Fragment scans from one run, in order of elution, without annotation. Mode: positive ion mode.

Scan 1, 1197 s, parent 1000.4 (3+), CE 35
892.5 <10>
905.9 <9>
917.0 <9>
920.9 <27>
924.0 <9>
934.5 <21>
940.7 <9>
946.2 <19>
954.3 <10>
957.7 <14>
960.5 <14>
962.9 <14>
964.0 <30>
966.0 <18>
966.8 <11>
969.7 <64>
970.7 <11>
975.6 <100>
979.5 <14>
980.2 <33>
982.7 <13>
983.3 <26>
985.2 <11>
1225.5 <11>
1316.7 <40>
1335.5 <12>
1416.3 <10>
1419.2 <16>

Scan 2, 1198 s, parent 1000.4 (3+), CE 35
895.7 <17>
915.1 <19>
920.8 <40>
934.4 <19>
939.9 <23>
947.2 <15>
951.1 <16>
954.6 <19>
958.0 <17>
960.5 <32>
962.6 <24>
963.5 <25>
966.3 <28>
969.6 <64>
973.5 <15>
975.4 <100>
976.0 <15>
977.0 <14>
979.1 <28>
979.7 <52>
982.7 <27>
1307.6 <17>
1316.3 <21>
1316.9 <15>
1380.7 <19>
1407.7 <15>
1409.8 <15>
1418.6 <29>

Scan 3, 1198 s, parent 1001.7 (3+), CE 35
910.0 <16>
915.9 <24>
921.3 <59>
940.7 <30>
941.5 <16>
946.4 <53>
952.4 <16>
955.2 <19>
960.9 <17>
963.3 <17>
964.5 <34>
966.9 <36>
970.2 <58>
971.1 <32>
974.2 <17>
976.0 <100>
976.8 <32>
979.8 <26>
980.5 <43>
983.6 <47>
986.1 <22>
1308.7 <22>
1317.2 <26>
1318.0 <26>
1382.2 <15>
1410.7 <29>
1419.5 <23>
1444.3 <14>

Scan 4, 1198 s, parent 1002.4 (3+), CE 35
891.1 <22>
916.4 <31>
922.1 <26>
941.5 <49>
947.3 <21>
956.1 <17>
961.8 <48>
963.9 <22>
964.7 <63>
965.4 <33>
967.1 <21>
970.9 <87>
974.7 <17>
976.6 <79>
977.3 <31>
978.4 <28>
980.9 <100>
983.6 <32>
984.4 <71>
986.7 <20>
1264.1 <16>
1307.7 <19>
1309.8 <18>
1317.8 <27>
1318.7 <46>
1411.6 <18>
1420.6 <53>
1445.2 <17>

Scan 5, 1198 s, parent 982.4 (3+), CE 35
847.6 <23>
896.1 <33>
897.2 <22>
898.3 <28>
902.0 <44>
902.7 <26>
921.6 <38>
927.5 <32>
928.5 <22>
932.5 <22>
941.7 <24>
942.6 <25>
952.4 <24>
957.4 <52>
958.6 <36>
959.7 <24>
960.9 <100>
961.8 <31>
964.2 <75>
965.0 <25>
966.5 <43>
1271.5 <29>
1279.5 <39>
1288.2 <43>
1289.1 <42>
1382.5 <22>
1390.6 <40>
1391.6 <33>

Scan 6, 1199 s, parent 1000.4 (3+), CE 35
920.7 <33>
925.4 <15>
930.7 <13>
936.5 <13>
940.8 <21>
946.1 <29>
951.3 <23>
956.5 <15>
960.3 <20>
962.7 <22>
963.9 <46>
966.2 <26>
969.4 <57>
970.2 <27>
975.5 <100>
976.6 <18>
977.4 <16>
979.6 <55>
983.0 <50>
985.2 <17>
1263.1 <11>
1279.2 <14>
1307.8 <24>
1316.7 <44>
1330.7 <16>
1401.2 <15>
1410.3 <17>
1418.5 <24>

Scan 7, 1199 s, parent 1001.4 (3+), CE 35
915.1 <20>
915.9 <15>
921.3 <38>
940.8 <23>
945.2 <13>
946.2 <15>
946.9 <16>
957.4 <13>
960.8 <27>
963.1 <18>
964.2 <46>
966.3 <14>
969.7 <24>
970.3 <30>
975.7 <100>
976.5 <13>
977.5 <14>
979.7 <63>
980.5 <13>
981.9 <15>
982.9 <24>
983.7 <24>
1308.0 <14>
1308.9 <14>
1316.5 <26>
1317.2 <24>
1418.3 <12>
1419.3 <23>

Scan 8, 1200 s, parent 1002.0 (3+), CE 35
906.3 <15>
915.8 <22>
921.9 <30>
935.2 <17>
940.9 <24>
946.5 <14>
947.3 <22>
951.7 <23>
952.4 <15>
955.4 <18>
958.3 <22>
961.2 <25>
962.0 <16>
964.1 <38>
964.8 <33>
967.1 <15>
970.6 <100>
975.8 <23>
976.5 <89>
980.6 <72>
983.4 <16>
984.1 <38>
986.3 <29>
1316.7 <14>
1317.4 <17>
1318.1 <38>
1411.6 <17>
1419.6 <23>

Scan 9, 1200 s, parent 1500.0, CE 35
1294.1 <11>
1307.7 <12>
1316.6 <15>
1330.8 <15>
1363.2 <12>
1364.6 <15>
1371.5 <17>
1380.2 <16>
1393.4 <12>
1417.7 <15>
1434.9 <17>
1440.5 <21>
1443.0 <19>
1445.4 <19>
1446.5 <13>
1448.3 <19>
1449.8 <20>
1454.3 <22>
1456.1 <12>
1459.3 <15>
1460.4 <27>
1462.7 <30>
1464.9 <14>
1468.6 <100>
1473.4 <23>
1474.3 <21>
1477.2 <54>
1478.2 <13>

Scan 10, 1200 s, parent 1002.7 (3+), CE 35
916.5 <16>
922.5 <38>
926.9 <12>
935.8 <14>
942.1 <18>
947.9 <16>
952.7 <12>
953.6 <24>
958.6 <21>
961.8 <20>
964.5 <26>
965.3 <29>
967.8 <40>
971.3 <82>
972.2 <18>
977.1 <100>
978.5 <21>
980.8 <25>
981.4 <41>
984.3 <27>
986.5 <13>
987.2 <22>
1317.8 <16>
1318.7 <24>
1336.8 <12>
1403.0 <13>
1412.3 <16>
1421.0 <27>

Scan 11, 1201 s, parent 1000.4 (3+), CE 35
915.3 <14>
920.9 <18>
929.3 <10>
936.7 <9>
937.9 <12>
940.0 <17>
946.2 <26>
951.3 <11>
960.4 <12>
961.2 <12>
964.1 <19>
966.3 <9>
969.6 <48>
971.0 <11>
973.7 <11>
975.5 <100>
977.8 <10>
979.5 <30>
983.1 <42>
1293.5 <9>
1297.2 <10>
1308.3 <15>
1316.4 <22>
1317.1 <21>
1409.8 <10>
1410.7 <9>
1416.4 <8>
1418.7 <21>

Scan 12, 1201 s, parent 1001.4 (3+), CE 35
896.4 <14>
914.9 <19>
917.1 <14>
920.8 <24>
921.6 <18>
934.9 <18>
945.7 <20>
946.6 <36>
952.2 <17>
960.5 <16>
961.2 <38>
963.4 <18>
964.0 <29>
964.6 <26>
966.2 <16>
969.8 <58>
970.5 <34>
975.8 <100>
976.8 <16>
980.1 <60>
982.9 <33>
983.6 <25>
985.3 <20>
1316.8 <29>
1317.6 <35>
1410.3 <14>
1419.2 <28>
1444.1 <15>

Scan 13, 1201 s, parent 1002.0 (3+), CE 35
903.0 <13>
921.8 <34>
938.5 <18>
941.4 <19>
946.9 <27>
952.5 <10>
957.5 <11>
961.3 <28>
961.9 <14>
963.3 <18>
964.8 <37>
966.9 <18>
970.6 <59>
971.5 <11>
974.4 <12>
975.0 <12>
976.4 <100>
977.8 <15>
980.2 <22>
980.8 <30>
983.9 <32>
986.2 <18>
1309.2 <16>
1317.4 <21>
1318.1 <27>
1382.2 <11>
1411.8 <11>
1419.9 <18>

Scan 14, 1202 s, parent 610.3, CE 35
195.1 <17>
236.1 <10>
365.2 <13>
366.2 <5>
368.2 <11>
397.2 <96>
398.2 <26>
436.2 <12>
448.2 <100>
449.3 <24>
577.2 <23>
578.2 <8>

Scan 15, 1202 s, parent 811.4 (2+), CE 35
308.2 <5>
666.2 <24>
680.1 <77>
681.0 <15>
722.3 <7>
723.0 <16>
727.6 <7>
728.5 <5>
736.6 <100>
737.5 <25>
788.1 <15>
789.1 <5>
793.4 <10>
994.4 <4>
995.5 <5>
1065.4 <8>
1066.4 <8>
1164.5 <16>
1165.5 <19>
1166.5 <5>
1221.6 <10>
1222.5 <11>
1223.4 <4>

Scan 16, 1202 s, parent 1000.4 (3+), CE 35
920.6 <54>
921.4 <18>
934.3 <17>
940.0 <22>
945.7 <19>
946.6 <29>
951.4 <14>
954.4 <13>
956.7 <15>
960.5 <20>
962.7 <14>
963.8 <33>
969.7 <86>
970.6 <13>
973.5 <22>
975.6 <100>
977.0 <20>
979.2 <49>
980.0 <36>
982.9 <36>
983.6 <14>
1262.3 <13>
1296.4 <13>
1307.9 <20>
1316.7 <52>
1369.8 <15>
1409.8 <16>
1418.5 <22>

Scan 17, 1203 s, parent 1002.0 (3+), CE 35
916.1 <25>
921.8 <35>
947.1 <30>
952.0 <16>
953.3 <13>
954.6 <10>
955.5 <16>
957.4 <11>
958.6 <22>
961.3 <21>
962.7 <15>
964.1 <10>
964.9 <41>
967.1 <23>
970.5 <56>
974.7 <15>
976.5 <100>
980.3 <65>
981.2 <18>
984.0 <47>
986.2 <23>
1234.8 <10>
1301.0 <10>
1318.0 <22>
1370.7 <11>
1381.6 <10>
1411.3 <13>
1420.1 <26>

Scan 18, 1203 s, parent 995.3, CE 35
333.1 <43>
338.9 <27>
501.0 <45>
773.3 <40>
832.5 <35>
833.5 <48>
877.7 <25>
886.2 <61>
896.5 <100>
905.3 <40>
909.1 <32>
916.7 <50>
918.3 <51>
921.5 <48>
923.3 <25>
929.9 <57>
932.3 <42>
935.6 <66>
941.2 <47>
955.8 <33>
960.7 <29>
964.4 <54>
966.9 <70>
968.5 <60>
970.8 <49>
972.3 <27>
973.8 <34>
979.4 <34>

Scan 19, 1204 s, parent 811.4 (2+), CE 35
666.0 <21>
666.9 <4>
679.8 <37>
680.5 <35>
722.6 <14>
727.6 <6>
736.6 <100>
737.4 <15>
788.0 <15>
793.1 <8>
1065.5 <9>
1066.5 <6>
1164.4 <19>
1165.5 <13>
1166.5 <5>
1221.5 <10>
1222.5 <8>

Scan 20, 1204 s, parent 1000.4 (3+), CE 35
891.4 <14>
915.4 <21>
920.8 <36>
939.7 <18>
940.5 <20>
941.5 <14>
946.1 <27>
954.7 <17>
957.0 <25>
958.3 <17>
960.5 <24>
962.9 <19>
963.9 <32>
965.9 <15>
969.4 <25>
970.0 <67>
973.9 <18>
975.5 <100>
976.2 <14>
979.6 <43>
982.6 <35>
983.5 <15>
985.2 <15>
1307.8 <20>
1316.3 <21>
1317.1 <22>
1410.1 <18>
1418.9 <21>

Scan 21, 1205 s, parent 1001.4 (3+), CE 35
915.5 <20>
920.9 <23>
921.5 <16>
940.1 <15>
941.7 <29>
944.5 <16>
946.2 <40>
951.6 <29>
957.4 <17>
960.7 <38>
964.0 <42>
964.7 <31>
969.7 <81>
970.5 <27>
974.5 <23>
975.7 <100>
976.4 <36>
977.3 <16>
979.6 <40>
980.3 <41>
983.1 <32>
983.9 <16>
985.4 <22>
1279.8 <19>
1308.2 <16>
1316.7 <38>
1317.6 <23>
1419.7 <32>

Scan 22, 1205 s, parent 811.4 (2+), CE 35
666.1 <20>
666.9 <5>
680.0 <68>
681.0 <10>
722.6 <17>
728.2 <5>
736.6 <100>
737.4 <13>
788.1 <14>
793.1 <8>
1065.4 <9>
1066.4 <6>
1164.5 <19>
1165.5 <14>
1221.5 <9>
1222.5 <7>

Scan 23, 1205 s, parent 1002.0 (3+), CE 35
921.7 <19>
922.3 <15>
934.0 <12>
941.2 <20>
947.0 <20>
952.3 <18>
957.6 <20>
959.2 <22>
961.1 <17>
961.8 <14>
963.6 <19>
964.4 <20>
965.1 <22>
967.2 <17>
970.6 <73>
974.6 <14>
976.3 <100>
977.2 <17>
978.0 <19>
980.1 <36>
980.9 <38>
984.0 <50>
986.4 <20>
1309.1 <13>
1317.9 <37>
1411.6 <12>
1420.2 <22>
1444.9 <15>

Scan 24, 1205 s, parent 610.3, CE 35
195.2 <19>
236.1 <8>
365.2 <14>
366.3 <5>
368.2 <12>
397.2 <100>
398.2 <23>
436.1 <14>
448.2 <92>
449.3 <26>
577.2 <24>
578.2 <10>

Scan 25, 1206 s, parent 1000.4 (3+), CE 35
914.9 <18>
921.0 <30>
940.5 <36>
945.9 <30>
956.3 <18>
960.1 <23>
963.1 <16>
963.8 <30>
964.5 <25>
966.2 <54>
969.6 <68>
970.4 <17>
975.4 <95>
976.0 <63>
977.1 <25>
979.6 <100>
980.3 <18>
982.7 <36>
983.6 <41>
985.3 <24>
1296.9 <17>
1307.6 <17>
1308.4 <24>
1316.3 <20>
1317.0 <41>
1378.3 <16>
1418.4 <28>
1419.3 <31>

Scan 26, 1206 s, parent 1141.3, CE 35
1011.5 <4>
1054.2 <4>
1082.5 <100>
1083.5 <46>
1122.6 <32>
1123.6 <16>

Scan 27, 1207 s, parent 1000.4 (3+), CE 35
915.0 <27>
920.8 <24>
923.1 <19>
928.2 <14>
930.2 <13>
940.0 <18>
945.9 <19>
951.6 <13>
954.6 <24>
960.4 <18>
962.5 <15>
963.9 <38>
966.2 <14>
969.6 <66>
973.8 <12>
975.4 <100>
976.8 <28>
979.0 <12>
979.7 <49>
981.8 <16>
982.8 <27>
1278.9 <14>
1298.7 <12>
1308.2 <15>
1316.6 <28>
1380.5 <14>
1407.4 <13>
1418.4 <29>

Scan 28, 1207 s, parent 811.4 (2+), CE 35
308.3 <6>
666.1 <35>
666.9 <5>
680.0 <96>
681.0 <13>
722.7 <33>
723.5 <6>
727.7 <11>
736.3 <75>
736.9 <100>
788.0 <23>
788.8 <4>
793.2 <13>
794.0 <4>
994.4 <8>
995.4 <5>
1065.4 <15>
1066.5 <9>
1164.4 <28>
1165.4 <22>
1166.5 <7>
1221.5 <19>
1222.5 <12>

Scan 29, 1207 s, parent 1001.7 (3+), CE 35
911.9 <11>
915.2 <13>
916.0 <12>
921.0 <27>
921.9 <14>
940.3 <14>
946.6 <23>
952.3 <23>
956.8 <12>
960.8 <22>
962.4 <14>
964.4 <35>
966.7 <32>
968.8 <14>
969.8 <29>
970.4 <48>
975.9 <100>
976.9 <31>
979.7 <28>
980.3 <38>
983.2 <19>
983.9 <21>
985.4 <11>
1317.0 <37>
1317.9 <15>
1410.2 <12>
1418.8 <15>
1419.8 <20>

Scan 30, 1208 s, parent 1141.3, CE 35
1011.6 <7>
1012.5 <4>
1054.6 <6>
1082.5 <100>
1083.6 <75>
1122.5 <31>
1123.6 <31>

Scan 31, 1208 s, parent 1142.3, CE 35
1012.5 <6>
1055.5 <6>
1082.5 <9>
1083.5 <100>
1084.6 <31>
1123.6 <42>
1124.5 <11>

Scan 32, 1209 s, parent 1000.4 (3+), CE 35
890.0 <13>
909.1 <13>
911.8 <12>
921.0 <26>
940.3 <21>
942.3 <14>
945.6 <28>
951.5 <17>
952.5 <18>
956.8 <13>
957.7 <14>
960.9 <14>
962.3 <26>
963.7 <43>
966.7 <13>
969.7 <86>
970.9 <18>
975.5 <100>
976.8 <14>
979.4 <44>
980.1 <36>
982.8 <35>
1299.3 <12>
1307.8 <13>
1316.5 <45>
1360.8 <13>
1380.9 <14>
1418.8 <38>

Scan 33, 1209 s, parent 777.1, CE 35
607.0 <100>
663.3 <27>
682.0 <35>
710.0 <36>
714.3 <41>
718.6 <49>
721.1 <43>
735.9 <35>
737.0 <28>
743.6 <32>
747.9 <28>
752.1 <69>
755.6 <44>
760.1 <49>

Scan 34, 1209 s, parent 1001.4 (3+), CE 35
915.0 <25>
920.9 <15>
921.7 <13>
940.6 <17>
946.0 <20>
946.8 <14>
951.5 <18>
957.5 <14>
961.0 <21>
963.6 <14>
964.4 <64>
966.7 <16>
969.9 <71>
974.1 <16>
975.0 <18>
975.8 <100>
977.0 <17>
979.5 <44>
980.4 <32>
982.6 <17>
983.5 <43>
985.2 <24>
1299.6 <12>
1316.9 <37>
1410.2 <12>
1411.1 <11>
1419.0 <18>
1420.0 <11>

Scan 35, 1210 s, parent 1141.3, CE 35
1011.6 <8>
1054.4 <5>
1081.9 <22>
1082.5 <100>
1083.6 <62>
1113.6 <5>
1122.5 <31>
1123.6 <24>

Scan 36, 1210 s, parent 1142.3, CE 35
1082.5 <15>
1083.5 <100>
1084.6 <32>
1123.6 <48>
1124.5 <12>

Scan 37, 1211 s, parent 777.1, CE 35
600.7 <31>
606.8 <100>
682.4 <38>
716.2 <36>
718.8 <40>
748.2 <75>
752.1 <87>
755.2 <35>
759.7 <65>
760.3 <51>

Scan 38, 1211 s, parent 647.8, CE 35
512.1 <47>
557.4 <51>
593.5 <53>
606.8 <99>
612.1 <90>
631.9 <100>
632.9 <45>

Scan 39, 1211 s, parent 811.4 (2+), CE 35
666.1 <21>
667.0 <5>
680.1 <67>
681.0 <12>
722.6 <17>
727.6 <6>
736.6 <100>
737.4 <14>
788.0 <15>
793.5 <9>
994.4 <4>
1065.4 <8>
1066.5 <6>
1164.5 <20>
1165.5 <13>
1166.5 <7>
1221.5 <10>
1222.5 <9>

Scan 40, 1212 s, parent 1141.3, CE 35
1011.5 <6>
1054.5 <5>
1081.6 <11>
1082.5 <100>
1083.6 <35>
1122.5 <50>
1123.5 <18>

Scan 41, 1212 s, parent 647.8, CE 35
593.5 <54>
606.9 <88>
611.9 <100>
612.6 <47>
630.5 <42>
631.5 <67>

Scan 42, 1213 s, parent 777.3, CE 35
606.9 <100>
650.3 <23>
683.8 <38>
686.7 <28>
703.1 <26>
714.0 <25>
719.5 <27>
721.1 <30>
733.5 <20>
736.8 <23>
748.5 <66>
749.6 <28>
752.1 <34>
760.2 <27>

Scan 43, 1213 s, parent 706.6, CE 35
396.4 <32>
607.0 <100>
612.0 <39>
658.2 <78>
673.4 <30>
680.6 <35>
682.3 <66>
683.7 <47>
688.9 <40>
690.5 <35>
693.5 <42>

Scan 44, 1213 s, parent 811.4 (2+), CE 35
666.0 <23>
666.9 <5>
679.7 <37>
680.5 <42>
722.6 <18>
723.5 <4>
727.6 <5>
736.5 <100>
737.4 <20>
788.0 <16>
788.9 <4>
793.5 <8>
994.4 <4>
1065.4 <10>
1066.4 <6>
1164.5 <23>
1165.5 <13>
1221.5 <12>
1222.5 <8>

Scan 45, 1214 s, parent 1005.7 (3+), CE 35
920.2 <20>
926.1 <32>
934.4 <19>
939.7 <21>
945.5 <38>
948.1 <20>
951.0 <28>
951.9 <19>
954.3 <20>
957.1 <23>
962.3 <22>
966.4 <18>
969.6 <55>
971.7 <30>
975.1 <100>
979.4 <29>
980.8 <92>
982.0 <27>
984.5 <58>
985.1 <88>
987.9 <19>
988.5 <36>
1302.6 <17>
1334.2 <18>
1380.4 <22>
1426.4 <27>
1434.5 <32>
1444.2 <16>

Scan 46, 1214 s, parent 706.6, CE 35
396.6 <31>
593.7 <34>
607.0 <100>
612.3 <42>
658.2 <52>
668.9 <28>
682.2 <55>
683.0 <29>
683.9 <37>
686.6 <28>
687.5 <26>
688.9 <30>

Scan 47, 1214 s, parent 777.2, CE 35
607.0 <100>
650.3 <22>
682.4 <29>
702.6 <19>
713.6 <28>
718.8 <21>
721.3 <20>
733.5 <21>
741.3 <22>
748.5 <43>
752.1 <69>
757.4 <22>
759.8 <44>

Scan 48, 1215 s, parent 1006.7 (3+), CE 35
915.0 <31>
920.6 <41>
926.1 <40>
939.8 <21>
940.9 <21>
945.0 <20>
946.1 <49>
951.6 <34>
965.8 <22>
966.5 <30>
968.1 <28>
969.0 <53>
969.8 <39>
972.0 <26>
975.4 <70>
976.4 <32>
979.1 <21>
981.0 <72>
982.0 <30>
985.3 <100>
987.9 <31>
988.7 <71>
1211.9 <34>
1294.1 <22>
1418.6 <30>
1427.1 <37>
1436.2 <22>
1443.7 <19>

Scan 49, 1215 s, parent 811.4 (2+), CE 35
666.0 <22>
679.8 <37>
680.5 <38>
722.7 <16>
727.6 <6>
736.5 <100>
737.4 <13>
787.8 <8>
788.6 <10>
793.5 <8>
994.4 <5>
1065.4 <8>
1066.5 <5>
1164.5 <18>
1165.4 <12>
1221.4 <11>
1222.5 <7>

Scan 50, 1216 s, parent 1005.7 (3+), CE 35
914.9 <24>
920.4 <16>
926.3 <37>
945.6 <35>
951.2 <15>
960.3 <29>
962.7 <26>
964.0 <15>
965.7 <19>
966.5 <19>
969.3 <51>
970.2 <14>
971.2 <12>
972.1 <13>
974.7 <20>
975.5 <29>
979.3 <19>
981.0 <54>
982.6 <43>
985.1 <100>
988.4 <48>
989.3 <14>
991.0 <13>
1293.7 <15>
1303.1 <16>
1418.2 <30>
1426.2 <12>
1435.1 <21>

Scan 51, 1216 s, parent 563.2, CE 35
207.1 <11>
240.3 <12>
281.3 <13>
320.4 <11>
339.3 <29>
341.0 <34>
343.1 <27>
370.8 <23>
386.8 <18>
397.2 <22>
401.3 <12>
418.9 <27>
432.1 <7>
442.8 <44>
465.9 <13>
475.5 <37>
479.7 <5>
527.5 <35>
532.4 <12>
533.4 <52>
534.3 <100>
545.3 <32>
547.1 <22>
551.1 <15>

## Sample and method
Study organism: Spinacia oleracea
Mass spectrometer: LTQ-FT (Thermo Fisher Scientific)
Run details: organism: Spinacia oleracea; cultivar: Kurohaminstarland; tissue: leaf
